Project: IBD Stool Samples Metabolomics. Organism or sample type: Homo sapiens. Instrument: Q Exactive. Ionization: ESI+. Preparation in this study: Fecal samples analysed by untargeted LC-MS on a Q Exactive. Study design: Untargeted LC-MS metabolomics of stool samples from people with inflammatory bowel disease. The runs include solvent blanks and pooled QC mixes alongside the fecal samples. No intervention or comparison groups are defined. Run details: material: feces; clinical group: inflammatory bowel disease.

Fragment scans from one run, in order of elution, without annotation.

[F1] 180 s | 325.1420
• 325.1413;100.0
• 164.0708;9.3
• 124.1125;9.2
• 151.0452;8.6
• 120.0810;8.4
• 263.1278;7.6
• 235.8349;7.2
• 282.0713;6.8
• 84.0811;6.7
• 128.0715;6.6
• 202.8342;6.2
• 94.9350;6.0
• 70.0655;5.6
• 69.9890;5.2

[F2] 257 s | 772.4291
• 180.1024;100.0
• 357.1813;58.2
• 303.1710;39.2
• 358.1872;20.2
• 482.2661;16.1
• 345.1818;9.1
• 124.0762;8.4
• 181.1058;7.8
• 276.8311;4.7
• 458.1032;4.5
• 204.9085;4.5
• 132.1032;4.2
• 673.2355;4.1
• 191.2055;4.1
• 155.1708;4.1
• 529.4256;4.0
• 516.5513;3.9
• 75.0527;3.7
• 109.8993;3.5
• 158.9758;3.5
• 75.9742;3.4
• 63.9677;3.2

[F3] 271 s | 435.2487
• 435.2486;100.0
• 149.0238;9.0
• 107.0857;4.8
• 296.9677;4.6
• 97.0648;4.5
• 249.0430;3.9
• 181.2309;3.8
• 359.9798;3.7
• 124.8586;3.5
• 69.8887;3.5
• 149.8362;3.4
• 50.0448;3.3
• 78.9032;3.2

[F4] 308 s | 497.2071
• 361.2327;100.0
• 90.9767;26.1
• 362.2362;18.3
• 226.9516;16.4
• 158.9642;15.8
• 180.1170;4.9
• 89.0598;4.4
• 209.1638;4.3

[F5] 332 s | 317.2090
• 317.2094;100.0
• 97.0649;14.6
• 90.9767;13.1
• 99.0442;10.1
• 95.0856;8.9
• 123.0807;8.7
• 101.0600;6.6
• 123.9414;6.6
• 96.0232;6.6
• 81.0702;6.4
• 86.0964;6.4
• 192.1724;5.8
• 234.8971;5.7
• 87.9384;5.0
• 223.8256;5.0
• 85.0652;4.9
• 58.0398;4.9

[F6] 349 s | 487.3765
• 487.3765;100.0
• 90.9769;16.6
• 216.9234;13.7
• 277.2166;13.5
• 91.8899;10.7
• 226.9521;9.9
• 80.9481;9.7
• 97.1014;8.1
• 177.1276;7.5
• 358.0677;6.7
• 456.7517;6.5
• 335.7086;6.2
• 484.7895;5.9
• 188.0448;5.8
• 119.0861;5.1
• 84.0067;5.1
• 72.0239;4.9

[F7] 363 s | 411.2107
• 343.2225;100.0
• 344.2259;20.0
• 345.2385;11.5
• 371.1633;4.3
• 343.2439;2.9
• 90.9768;2.2

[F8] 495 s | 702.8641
• 226.9518;100.0
• 158.9644;50.7
• 90.9768;49.5
• 362.9267;11.3
• 294.9397;4.1
• 227.9548;3.7
• 430.9136;2.4
